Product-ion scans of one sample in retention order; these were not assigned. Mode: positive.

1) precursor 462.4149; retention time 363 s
strong (>30%): 174.153 188.064 295.820 322.113 345.322 393.416 398.135 425.140 460.226 462.415

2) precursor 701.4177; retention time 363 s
strong (>30%): 164.178 221.146 542.918 612.695 673.807 682.399 686.523 688.041 699.444 699.842

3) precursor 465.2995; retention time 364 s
strong (>30%): 205.163 227.045 258.185 353.199 355.139 366.144 422.183 462.416 463.286 463.422

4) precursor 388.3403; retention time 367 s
strong (>30%): 283.267 388.345
medium (5-30%): 132.097 175.930 230.990 245.150 306.962 308.155 345.204 349.131

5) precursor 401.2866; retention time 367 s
strong (>30%): 209.046 401.286
medium (5-30%): 95.051 283.265 285.271 315.910 342.208 358.214 361.203 399.276

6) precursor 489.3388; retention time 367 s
strong (>30%): 123.082 149.099 179.147 199.055 319.166 327.025 333.146 422.494 479.269 489.339

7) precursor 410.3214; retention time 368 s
strong (>30%): 195.129 271.141 283.160 341.229 395.258 410.322
medium (5-30%): 295.197 298.750 309.124 371.150

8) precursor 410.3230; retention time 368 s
strong (>30%): 95.018 213.161 281.108 410.323
medium (5-30%): 103.043 177.017 227.066 295.262 299.966 325.106

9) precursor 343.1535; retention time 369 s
strong (>30%): 105.031 135.043 216.952 228.216 285.321 300.159 301.208 330.775 341.218 341.350

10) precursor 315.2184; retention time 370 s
strong (>30%): 135.009 175.092 187.023 188.096 243.033 254.076 263.230 286.192 295.208 313.224

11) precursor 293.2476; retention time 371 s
strong (>30%): 115.008 144.106 158.960 159.068 160.134 181.123 253.189 255.118 258.995 273.226

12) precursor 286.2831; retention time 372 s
strong (>30%): 144.106 159.138 217.090 217.125 220.939 229.116 233.094 240.233 244.988 284.276

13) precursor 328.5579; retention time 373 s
strong (>30%): 91.054 104.068 121.980 261.109 268.270 270.286 285.274 286.282 311.330 317.050

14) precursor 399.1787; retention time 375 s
strong (>30%): 283.262 399.174
medium (5-30%): 179.130 256.164 258.972 272.989 301.080 334.192 353.131 397.285

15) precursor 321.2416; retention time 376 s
strong (>30%): 160.143 188.129 208.942 220.968 221.158 258.181 289.105 319.129 321.246
medium (5-30%): 207.014

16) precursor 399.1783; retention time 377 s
strong (>30%): 149.135 250.101 283.263 399.178
medium (5-30%): 125.021 280.157 294.203 354.045 357.969 377.050

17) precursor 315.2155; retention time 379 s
strong (>30%): 105.006 129.874 135.002 162.987 171.101 181.836 245.063 250.983 273.058 298.162

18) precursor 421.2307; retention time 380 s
strong (>30%): 421.233
medium (5-30%): 155.881 195.140 221.137 239.047 321.140 329.209 365.131 401.677 419.186

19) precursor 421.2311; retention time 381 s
strong (>30%): 341.262 421.232
medium (5-30%): 162.015 199.060 342.271 351.204 381.158 414.169 419.199 419.255

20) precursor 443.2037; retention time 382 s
strong (>30%): 443.203
medium (5-30%): 107.005 131.999 142.936 304.286 325.988 338.140 356.825 426.240 441.314

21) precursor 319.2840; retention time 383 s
strong (>30%): 133.082 151.103 243.011 277.177 317.122 317.212 317.340

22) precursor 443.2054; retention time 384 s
strong (>30%): 443.203
medium (5-30%): 142.935 143.114 193.011 225.147 240.242 283.304 297.904 383.161 428.515

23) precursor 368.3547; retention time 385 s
strong (>30%): 123.005 244.814 302.061 310.307 327.200 329.200 340.182 350.340 366.142 368.353

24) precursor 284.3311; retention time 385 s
strong (>30%): 284.331
medium (5-30%): 117.875 151.010 194.160 195.177 200.044 243.766 244.042 282.250 282.317

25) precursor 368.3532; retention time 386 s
strong (>30%): 327.202 368.352
medium (5-30%): 82.077 217.868 221.881 242.813 287.885 289.132 365.125 366.266

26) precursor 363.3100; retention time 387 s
strong (>30%): 153.986 192.975 195.126 257.252 301.138 305.131 317.153 323.228 360.772 361.260

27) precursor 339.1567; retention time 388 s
strong (>30%): 339.159
medium (5-30%): 125.099 196.957 208.147 233.936 278.020 298.152 300.100 324.327 337.223

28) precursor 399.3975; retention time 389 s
strong (>30%): 136.019 261.145 269.163 283.259 305.367 310.306 311.227 379.229 397.262 399.395

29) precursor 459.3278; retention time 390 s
strong (>30%): 459.328
medium (5-30%): 175.107 196.084 215.164 262.120 283.904 297.184 308.690 352.164 437.123

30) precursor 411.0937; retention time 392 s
strong (>30%): 136.930 297.204 336.329 346.173 349.149 362.175 365.215 371.160 406.197 411.095

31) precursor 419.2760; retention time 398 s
strong (>30%): 419.277
medium (5-30%): 112.048 190.094 297.956 326.244
weak (<5%): 146.086 156.082 171.060 277.101 293.135

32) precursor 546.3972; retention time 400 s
strong (>30%): 121.026 168.103 221.792 243.154 409.114 481.265 522.574 529.382 532.699 546.396

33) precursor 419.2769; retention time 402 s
strong (>30%): 417.377 419.278
medium (5-30%): 282.942 293.129 297.300 312.299 322.899 371.821 416.376 417.770

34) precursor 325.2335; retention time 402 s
strong (>30%): 148.911 285.279 291.023 325.232
medium (5-30%): 120.013 131.109 135.004 248.050 267.252 310.325

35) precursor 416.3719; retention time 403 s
strong (>30%): 416.375
medium (5-30%): 112.970 132.102 139.046 150.109 161.137 227.135 314.299 348.268 414.437

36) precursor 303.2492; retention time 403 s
strong (>30%): 123.117 137.131 211.207 212.223 229.215 239.805 243.148 259.052 263.159 301.126

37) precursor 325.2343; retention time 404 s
strong (>30%): 285.281 325.232
medium (5-30%): 103.073 112.033 199.971 201.024 242.075 258.108 282.116 323.258

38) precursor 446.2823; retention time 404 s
strong (>30%): 446.284
medium (5-30%): 204.206 226.943 235.067 311.321 387.121 409.291 424.139 430.177 443.330

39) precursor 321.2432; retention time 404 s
strong (>30%): 132.965 161.137 197.035 242.081 257.926 262.197 285.035 285.240 295.200 319.228

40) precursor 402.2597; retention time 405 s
strong (>30%): 402.257
medium (5-30%): 121.068 165.133 202.985 218.955 283.290 308.993 328.155 371.226 399.300

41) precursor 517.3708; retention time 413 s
strong (>30%): 178.117 188.104 189.107 199.124 235.799 243.119 269.178 287.169 515.313 517.371

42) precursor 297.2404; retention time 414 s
strong (>30%): 297.240
medium (5-30%): 132.919 137.096 213.146 257.242 258.246 272.220 280.774 281.234 287.901

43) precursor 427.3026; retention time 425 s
strong (>30%): 427.297
medium (5-30%): 135.127 329.194 338.847 341.119 365.231 367.158 394.969 425.283 425.349

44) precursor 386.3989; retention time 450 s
strong (>30%): 384.195 386.396
medium (5-30%): 143.967 162.101 249.909 295.108 297.242 339.173 365.698 384.335

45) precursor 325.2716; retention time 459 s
strong (>30%): 325.271
medium (5-30%): 137.065 173.072 191.178 249.129 264.076 285.278 286.283 290.063 323.220

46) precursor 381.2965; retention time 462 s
strong (>30%): 381.298
medium (5-30%): 143.994 293.077 299.142 317.167 343.165 362.221 363.032 374.800
weak (<5%): 348.101

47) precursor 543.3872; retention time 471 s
strong (>30%): 543.387
medium (5-30%): 166.093 210.123 219.984 271.140 311.155 413.848 442.443 458.941 540.459

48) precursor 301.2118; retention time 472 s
strong (>30%): 258.256 301.212
medium (5-30%): 95.089 98.105 103.073 164.150 240.243 255.229 272.170 287.081

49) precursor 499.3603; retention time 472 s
strong (>30%): 499.359
medium (5-30%): 226.952 362.937 421.801 432.019 455.277 468.028 482.387 497.353 497.390

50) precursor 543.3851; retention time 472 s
strong (>30%): 197.977 351.808 407.931 540.364 540.851 541.337 543.381
medium (5-30%): 243.119 270.980 523.292

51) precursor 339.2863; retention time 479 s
strong (>30%): 339.287
medium (5-30%): 128.025 171.208 248.113 275.025 281.161 305.168 324.105 337.091 337.175

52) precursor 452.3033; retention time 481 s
strong (>30%): 452.303
medium (5-30%): 105.071 201.152 366.228 381.300 382.295 383.115 441.821 442.298 450.324

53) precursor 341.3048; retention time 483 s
strong (>30%): 341.306
medium (5-30%): 111.121 164.010 223.017 239.096 263.256 285.277 292.128 333.208 339.185

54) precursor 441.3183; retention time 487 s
strong (>30%): 441.316
medium (5-30%): 231.084 233.182 241.184 341.244 360.825 381.295 406.233 408.321 438.272

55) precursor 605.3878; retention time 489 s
strong (>30%): 605.388
medium (5-30%): 235.953 539.350 541.046 574.874 575.380 586.605 598.892 603.414 603.860

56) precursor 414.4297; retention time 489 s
strong (>30%): 396.413 414.429
medium (5-30%): 273.268 274.913 341.799 342.307 366.415 375.757 394.396 397.215

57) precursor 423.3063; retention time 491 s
strong (>30%): 221.937 272.946 295.064 307.188 423.304
medium (5-30%): 242.853 257.220 341.207 345.155 367.196

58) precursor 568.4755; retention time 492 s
strong (>30%): 160.968 323.210 370.920 477.118 496.814 501.201 543.293 544.342 551.448 568.479

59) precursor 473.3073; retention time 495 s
strong (>30%): 473.308
medium (5-30%): 135.002 278.704 283.260 311.321 313.196 406.959 413.400 470.395 471.343

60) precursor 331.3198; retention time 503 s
strong (>30%): 131.090 155.186 157.024 184.879 289.149 304.953 310.939 329.084 329.234

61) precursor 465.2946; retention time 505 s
strong (>30%): 435.950 463.300 465.294
medium (5-30%): 231.087 341.192 398.242 423.226 461.426 463.177 463.767

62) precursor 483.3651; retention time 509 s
strong (>30%): 483.364
medium (5-30%): 257.198 304.119 369.208 443.219 446.383 461.524 481.160 481.262 481.353

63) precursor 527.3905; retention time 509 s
strong (>30%): 524.364 524.861 525.285 525.375 527.389
medium (5-30%): 245.134 273.222 373.792 511.397 525.526

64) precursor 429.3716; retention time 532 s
strong (>30%): 226.951 429.371
medium (5-30%): 105.075 158.965 175.116 189.129 251.199 359.085 411.367 427.300

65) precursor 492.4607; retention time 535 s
strong (>30%): 138.973 255.261 290.922 343.221 425.363 426.362 447.403 451.359 489.341 489.839

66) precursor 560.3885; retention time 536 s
strong (>30%): 557.436 558.440 560.388
medium (5-30%): 223.068 325.296 447.149 491.255 493.780 557.909 558.337

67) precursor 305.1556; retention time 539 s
strong (>30%): 303.104 305.159
medium (5-30%): 76.099 159.083 159.998 174.891 199.111 207.137 263.033 303.141

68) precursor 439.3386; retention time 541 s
strong (>30%): 439.342
medium (5-30%): 107.957 226.943 307.185 315.316 381.220 389.420 413.210 437.235 437.435

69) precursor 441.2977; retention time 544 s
strong (>30%): 337.124 439.337 441.294
medium (5-30%): 81.893 167.041 304.988 315.168 372.161 408.450 439.246

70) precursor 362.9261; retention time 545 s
strong (>30%): 158.966 226.257 226.951 361.113 361.144
medium (5-30%): 160.966 255.051 263.081 296.899 348.201

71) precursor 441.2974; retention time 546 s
strong (>30%): 441.295
medium (5-30%): 262.923 301.059 306.892 312.879 371.165 385.350 432.330 439.327 439.414

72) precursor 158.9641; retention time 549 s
strong (>30%): 90.973 107.911 117.059 131.059 145.077 146.089 157.166
medium (5-30%): 146.137

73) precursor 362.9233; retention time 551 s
strong (>30%): 226.953
medium (5-30%): 138.078 158.968 292.920 294.951 360.143 360.171 361.074 361.109 361.145

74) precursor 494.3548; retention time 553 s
strong (>30%): 265.316 270.983 288.923 298.152 329.171 362.927 451.372 485.843 494.352
medium (5-30%): 105.854

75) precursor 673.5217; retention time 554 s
strong (>30%): 673.522
medium (5-30%): 158.974 173.080 265.961 342.347 404.906 458.191 589.378 640.197 670.374

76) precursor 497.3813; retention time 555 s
strong (>30%): 226.951 362.927 497.379
medium (5-30%): 158.963 280.140 294.935 455.318 494.332 495.269 495.349

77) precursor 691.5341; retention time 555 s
strong (>30%): 187.098 226.949 255.271 313.320 314.319 374.904 506.870 659.510 689.020 689.476

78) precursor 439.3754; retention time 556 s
strong (>30%): 439.378
medium (5-30%): 306.897 437.236
weak (<5%): 174.899 189.067 215.127 257.760 301.208 330.036 406.217

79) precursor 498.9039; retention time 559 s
strong (>30%): 226.952
medium (5-30%): 158.964 184.897 225.117 227.950 242.843 362.930 464.294 496.317 497.262

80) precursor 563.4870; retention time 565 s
strong (>30%): 226.953 255.267 294.944 313.310 314.314 362.927 371.356 430.910 482.283 561.409

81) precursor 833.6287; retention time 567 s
strong (>30%): 145.003 226.950 362.920 498.980 804.761 806.495 806.664 809.317 831.353 833.637

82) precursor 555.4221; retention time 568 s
strong (>30%): 142.938 555.427
medium (5-30%): 144.931 151.835 226.947 362.932 442.899 511.280 512.286 513.297

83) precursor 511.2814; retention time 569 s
strong (>30%): 142.940
medium (5-30%): 143.097 144.931 200.951 242.924 309.978 331.075 469.329 474.952 509.262

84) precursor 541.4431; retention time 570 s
strong (>30%): 270.974 541.443
medium (5-30%): 135.003 167.183 200.955 272.007 336.919 338.027 478.101 510.341

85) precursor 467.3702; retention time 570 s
strong (>30%): 467.369
medium (5-30%): 265.959
weak (<5%): 175.956 226.949 242.915 270.977 283.183 337.295 338.968 464.763

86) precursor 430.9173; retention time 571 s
strong (>30%): 226.950 362.927
medium (5-30%): 149.838 158.961 209.927 227.954 295.997 428.733 429.232 429.315

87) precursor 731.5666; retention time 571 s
strong (>30%): 226.956 306.703 430.910 542.945 624.862 720.075 721.897 728.456 728.849 731.562

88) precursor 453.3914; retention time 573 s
strong (>30%): 453.396
medium (5-30%): 123.938 218.923 277.310 281.939 371.150 383.266 384.698 451.222 451.260

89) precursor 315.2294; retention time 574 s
strong (>30%): 315.227
medium (5-30%): 115.093 168.203 194.893 266.280 266.975 306.306 313.210
weak (<5%): 132.147 293.054

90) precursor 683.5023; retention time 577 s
strong (>30%): 537.449 635.553 647.448 653.595 683.503
medium (5-30%): 172.094 285.135 549.894 613.314 619.515

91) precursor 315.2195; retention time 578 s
strong (>30%): 98.868 113.118 134.872 164.022 184.889 209.083 249.909 306.804 313.210
medium (5-30%): 312.097

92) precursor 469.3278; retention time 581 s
strong (>30%): 469.325
medium (5-30%): 158.962 200.953 226.950 254.981 265.969 268.949 286.148 305.850 329.174

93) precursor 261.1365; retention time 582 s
strong (>30%): 109.932 175.099 197.860 222.848 224.086 243.203 248.882 259.086

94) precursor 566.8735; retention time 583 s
strong (>30%): 158.965 226.952 362.926 430.914 498.909
medium (5-30%): 244.095 530.388 530.873 534.295 564.924

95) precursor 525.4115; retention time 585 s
strong (>30%): 388.842 525.414
medium (5-30%): 228.149 249.196 261.129 282.919 393.349 483.271 490.323 523.370

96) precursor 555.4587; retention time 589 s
strong (>30%): 555.460
medium (5-30%): 142.940 226.946 243.940 283.274 353.084 362.938 517.705 552.364 553.446

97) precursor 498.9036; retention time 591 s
strong (>30%): 226.952
medium (5-30%): 160.041 227.213 228.953 270.974 294.938 362.931 388.847 430.917 497.251

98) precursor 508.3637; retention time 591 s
strong (>30%): 203.013 256.242 362.191 380.009 393.219 437.238 459.215 464.180 471.381 508.362

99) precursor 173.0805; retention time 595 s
strong (>30%): 173.079
medium (5-30%): 100.105 104.011 114.861 158.972 159.098 162.911 171.156

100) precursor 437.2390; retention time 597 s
strong (>30%): 437.239
medium (5-30%): 135.002 226.958 270.988 315.826 324.891 371.163 406.740 435.158 435.225

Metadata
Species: Homo sapiens
MS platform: maXis
Preparation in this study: Moist swabs (50% ethanol), extracted in ethanol-water (1:1); reverse-phase C18 LC, ESI positive, Bruker maXis Impact MS/MS.
Extract: ethanol-water (1:1)
Clinical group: healthy
Material: skin swab
Method: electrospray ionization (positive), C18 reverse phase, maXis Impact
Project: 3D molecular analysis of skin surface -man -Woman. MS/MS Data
